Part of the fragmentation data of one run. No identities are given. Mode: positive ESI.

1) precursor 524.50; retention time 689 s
MAJOR at m/z 281.050,503.112,505.244,519.141,520.157.
MODERATE at m/z 147.065,282.057,326.967,501.385,503.286,504.110,504.273,505.338,508.314,510.235,512.299,515.301,516.337.

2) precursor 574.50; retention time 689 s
MAJOR at m/z 133.085,327.230,345.241,379.223,478.227,521.280,555.256,558.331,559.466,560.362,562.334,564.286,565.268,567.279,569.281,570.317,571.114,571.249.

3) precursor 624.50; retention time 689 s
MAJOR at m/z 303.171,357.178,604.390,605.332,606.334,609.328.
MODERATE at m/z 133.085,180.101,345.120,355.069,358.186,601.297,603.316,607.325,610.181,610.330,611.180,612.186.

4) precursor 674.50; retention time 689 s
MAJOR at m/z 669.350,670.353.
MODERATE at m/z 133.086,653.371,654.373,662.289,671.352,672.352.
MINOR at m/z 89.060,177.109,341.022,650.422,657.241,659.353,663.303,664.300,667.341,671.215.

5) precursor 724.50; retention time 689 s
MAJOR at m/z 713.377,714.381.
MODERATE at m/z 715.375.
MINOR at m/z 716.378,717.377.

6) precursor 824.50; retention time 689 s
MAJOR at m/z 343.207.
MODERATE at m/z 187.144,215.136,328.219,344.209,427.295,801.402,802.459,807.505,809.331,810.542,812.426,816.381.

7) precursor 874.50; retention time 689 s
MAJOR at m/z 851.257,851.425,852.212,853.136,854.351,855.551,857.526,859.487,861.105,861.437,861.542,862.470,863.468,865.060,867.846,869.973,870.437,870.565.

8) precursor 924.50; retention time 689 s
MAJOR at m/z 891.221,898.374,900.332,901.979,902.584,904.554,904.829,905.040,908.278,909.897,914.937,916.456,918.396,920.779,921.190,922.029,922.542,922.925.

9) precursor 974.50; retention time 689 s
MAJOR at m/z 952.943,953.244,953.441,956.112,957.241,957.798,958.558,961.429,961.635,963.019,963.932,965.412,967.529,968.039,968.610,969.229,969.422,972.208.

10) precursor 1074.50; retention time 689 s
MAJOR at m/z 343.204,1053.777,1054.040,1054.286,1054.538,1057.781,1058.026,1058.277,1058.536,1058.783,1059.043,1063.261,1063.780,1067.757.
MODERATE at m/z 1057.526,1064.015,1067.518,1068.016.

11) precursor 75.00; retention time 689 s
MAJOR at m/z 59.047.
MODERATE at m/z 53.000,61.027,69.043.
MINOR at m/z 53.036,60.079,64.001,65.037,68.047.

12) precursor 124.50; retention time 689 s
MAJOR at m/z 58.064,59.049,118.084.
MODERATE at m/z 59.070,65.037,70.063,73.064,77.038,84.044,89.057,91.051,93.040,107.072,108.075,114.089,115.073,121.072,122.094.

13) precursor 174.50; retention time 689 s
MAJOR at m/z 84.960,93.071,105.071,130.068,131.070,133.066,135.047,147.109,149.026,151.111,162.114,163.042,163.128,170.096.
MODERATE at m/z 107.053,152.069,159.084,168.080.

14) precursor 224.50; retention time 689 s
MAJOR at m/z 149.023,205.157,220.182.
MODERATE at m/z 55.054,77.038,81.069,91.055,129.070,151.111,159.067,165.059,181.159,206.159,209.115,216.188,217.113,219.173,222.110.

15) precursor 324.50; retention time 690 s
MAJOR at m/z 112.893,225.103,273.186,290.209,291.207,299.139,301.145,302.234,303.152,313.152,313.227,317.113.
MODERATE at m/z 213.124,241.092,255.110,271.145,297.167,312.217.

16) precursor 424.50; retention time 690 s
MAJOR at m/z 112.896,185.115,207.036,221.085,225.114,295.109,297.080,369.130,402.171,403.157,405.228,407.176,409.196,410.121,413.272,414.175,414.287,415.239.

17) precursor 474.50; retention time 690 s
MAJOR at m/z 221.083,341.021,343.021,370.120,429.089,431.090,445.117,446.116,447.120,459.167.
MODERATE at m/z 207.032,281.054,295.103,369.126,430.097,453.211,455.258,464.226.

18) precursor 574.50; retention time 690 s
MAJOR at m/z 327.233,343.165,357.184,553.326,555.255,557.266,558.311,559.365,560.357,561.186,561.366,561.487,562.360,565.265,566.280,567.233,568.169,569.277.

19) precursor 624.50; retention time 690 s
MAJOR at m/z 357.181,605.333,606.340,609.330.
MODERATE at m/z 133.086,180.101,303.173,345.122,355.070,358.182,480.250,601.298,603.316,604.385,607.336,610.184,610.335,611.191.

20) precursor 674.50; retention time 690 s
MAJOR at m/z 669.344,670.348.
MODERATE at m/z 133.085,343.212,653.371,654.371,671.340,672.357.
MINOR at m/z 177.111,341.017,429.083,650.410,657.228,662.281,664.317,665.340,667.332,668.333.

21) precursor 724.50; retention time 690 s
MAJOR at m/z 713.372,714.377.
MODERATE at m/z 715.375.
MINOR at m/z 716.383,719.356.

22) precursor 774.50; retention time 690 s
MAJOR at m/z 757.395,758.397.
MODERATE at m/z 751.197,751.670,752.263,755.230,758.207,758.583,759.221,759.343,759.405,760.254,762.203,764.384,766.449,768.378,771.347,772.107.

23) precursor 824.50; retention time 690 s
MAJOR at m/z 343.213.
MODERATE at m/z 187.146,215.139,328.224,344.216,427.297,574.363,632.311,704.425,717.429,802.419,804.431,808.390,809.328.

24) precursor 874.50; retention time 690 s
MAJOR at m/z 850.399,851.428,854.628,857.951,858.211,858.956,859.420,860.359,860.517,861.549,862.421,862.939,867.143,868.520,870.297,871.426,871.562,872.548.

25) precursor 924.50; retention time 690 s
MAJOR at m/z 894.782,898.767,900.569,904.558,905.951,906.454,907.062,907.436,910.556,911.147,913.425,914.576,918.059,918.166,918.399,918.557,921.536,922.482.

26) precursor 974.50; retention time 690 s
MAJOR at m/z 951.640,953.401,955.799,957.969,959.026,959.999,960.608,961.387,961.542,962.404,963.364,964.356,965.220,966.087,966.544,968.411,968.624,970.610.

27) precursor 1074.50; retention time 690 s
MAJOR at m/z 343.207,1053.554,1053.781,1054.030,1054.293,1054.534,1057.531,1057.778,1058.027,1058.283,1058.533,1058.785,1059.044,1059.285,1063.783,1067.266,1067.518,1068.014.

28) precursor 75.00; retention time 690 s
MAJOR at m/z 59.048.
MODERATE at m/z 53.001,53.036,56.048,60.052,60.077,61.030,69.043,70.061.
MINOR at m/z 51.021,58.065,58.884,65.038,72.082.

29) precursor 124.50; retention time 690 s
MAJOR at m/z 59.049,118.088.
MODERATE at m/z 58.066,59.072,61.037,65.038,70.067,72.082,73.065,77.039,84.045,86.097,109.078,114.093,115.057,120.079,121.030,122.098.

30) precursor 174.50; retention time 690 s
MAJOR at m/z 77.039,81.070,84.960,91.055,93.068,105.069,115.054,117.072,130.067,131.087,135.046,148.039,149.024,149.105,156.084,159.072,160.106,162.113.

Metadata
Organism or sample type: Homo sapiens
Mass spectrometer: TripleTOF 5600+
This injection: material: serum; clinical group: NASH without carcinoma; method: SWATH positive mode
Data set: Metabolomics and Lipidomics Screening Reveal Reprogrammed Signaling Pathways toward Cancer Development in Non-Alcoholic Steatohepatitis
